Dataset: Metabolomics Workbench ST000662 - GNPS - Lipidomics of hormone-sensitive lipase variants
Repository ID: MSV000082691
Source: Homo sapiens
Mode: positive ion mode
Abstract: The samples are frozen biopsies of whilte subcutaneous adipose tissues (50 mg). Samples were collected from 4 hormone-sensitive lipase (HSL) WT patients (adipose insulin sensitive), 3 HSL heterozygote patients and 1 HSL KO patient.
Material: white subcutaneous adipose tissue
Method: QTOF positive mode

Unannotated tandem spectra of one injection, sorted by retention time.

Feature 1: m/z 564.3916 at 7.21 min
* peak 151.075 30
* peak 165.090 2
* peak 177.091 10
* peak 191.106 11
* peak 205.121 8
* peak 219.140 3
* peak 285.242 5
* peak 313.277 4
* peak 397.341 2
* peak 414.044 2
* peak 415.357 100
* peak 416.368 6
* peak 529.500 3
* peak 547.506 3
* peak 564.389 73

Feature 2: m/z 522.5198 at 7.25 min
* peak 81.071 8
* peak 211.202 14
* peak 256.263 8
* peak 266.284 100
* peak 270.315 8
* peak 298.347 15
* peak 341.012 10
* peak 430.376 10
* peak 504.507 87
* peak 505.463 17
* peak 520.959 20
* peak 522.527 26

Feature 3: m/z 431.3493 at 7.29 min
* peak 116.968 15
* peak 134.979 2
* peak 151.075 5
* peak 152.990 2
* peak 165.091 12
* peak 166.095 10
* peak 167.070 14
* peak 167.095 5
* peak 175.075 2
* peak 179.071 2
* peak 189.090 2
* peak 193.085 2
* peak 195.036 45
* peak 207.102 3
* peak 237.082 62
* peak 403.347 2
* peak 413.342 4
* peak 431.349 100

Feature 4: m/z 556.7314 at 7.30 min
* peak 98.096 3
* peak 123.115 2
* peak 127.125 5
* peak 165.097 5
* peak 257.212 16
* peak 270.306 3
* peak 283.244 3
* peak 285.246 11
* peak 311.256 9
* peak 313.275 21
* peak 339.291 31
* peak 521.379 9
* peak 521.462 100
* peak 523.471 62
* peak 538.551 16
* peak 539.391 7
* peak 539.424 2
* peak 539.465 18

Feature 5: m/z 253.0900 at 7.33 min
* peak 59.064 48
* peak 88.938 3
* peak 114.952 4
* peak 116.969 90
* peak 134.979 7
* peak 152.989 4
* peak 195.036 100
* peak 253.090 9

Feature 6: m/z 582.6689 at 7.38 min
* peak 59.064 43
* peak 116.971 11
* peak 195.035 100
* peak 236.234 14
* peak 264.270 5
* peak 285.241 27
* peak 311.257 9
* peak 313.274 8
* peak 326.311 8
* peak 337.273 20
* peak 339.291 6
* peak 371.056 85
* peak 389.064 38
* peak 524.537 7
* peak 547.471 89
* peak 549.489 18
* peak 565.081 19
* peak 565.475 8

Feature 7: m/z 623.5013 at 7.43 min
* peak 299.258 2
* peak 311.257 5
* peak 325.274 6
* peak 326.278 7
* peak 327.291 3
* peak 328.293 3
* peak 335.259 2
* peak 336.263 3
* peak 337.274 7
* peak 338.278 8
* peak 339.289 6
* peak 364.295 2
* peak 575.499 4
* peak 587.504 2
* peak 588.507 100
* peak 605.607 4
* peak 606.517 16

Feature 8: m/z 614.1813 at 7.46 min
* peak 313.269 7
* peak 314.275 10
* peak 315.279 13
* peak 316.283 10
* peak 317.285 4
* peak 338.277 7
* peak 339.281 12
* peak 340.284 14
* peak 341.293 7
* peak 356.069 4
* peak 357.067 19
* peak 358.068 9
* peak 359.067 12
* peak 577.510 6
* peak 578.512 9
* peak 579.514 59
* peak 597.530 5
* peak 614.180 100

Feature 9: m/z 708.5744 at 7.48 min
* peak 263.237 2
* peak 313.274 2
* peak 409.296 9
* peak 411.310 15
* peak 435.310 27
* peak 437.324 10
* peak 439.207 3
* peak 463.340 6
* peak 495.265 15
* peak 523.473 5
* peak 551.326 17
* peak 573.694 3
* peak 575.502 72
* peak 607.388 26
* peak 663.451 47
* peak 673.455 5
* peak 691.551 5
* peak 708.574 100

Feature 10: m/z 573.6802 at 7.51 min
* peak 285.242 3
* peak 286.245 3
* peak 299.258 21
* peak 300.262 25
* peak 313.274 19
* peak 314.277 26
* peak 327.289 2
* peak 328.292 4
* peak 538.490 100
* peak 556.501 5

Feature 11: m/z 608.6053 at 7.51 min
* peak 311.261 2
* peak 313.273 5
* peak 327.079 6
* peak 328.081 5
* peak 337.274 4
* peak 383.141 8
* peak 384.143 11
* peak 439.203 14
* peak 440.207 32
* peak 495.266 29
* peak 496.269 100
* peak 551.329 11
* peak 552.331 89
* peak 573.488 15
* peak 575.503 3
* peak 591.496 2

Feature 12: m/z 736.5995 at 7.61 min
* peak 383.140 5
* peak 437.324 5
* peak 439.205 9
* peak 439.306 8
* peak 439.341 9
* peak 463.305 12
* peak 463.340 7
* peak 465.358 4
* peak 477.359 3
* peak 491.372 6
* peak 495.266 14
* peak 547.471 5
* peak 551.329 4
* peak 575.503 38
* peak 603.526 3
* peak 701.552 13
* peak 719.565 11
* peak 736.592 100
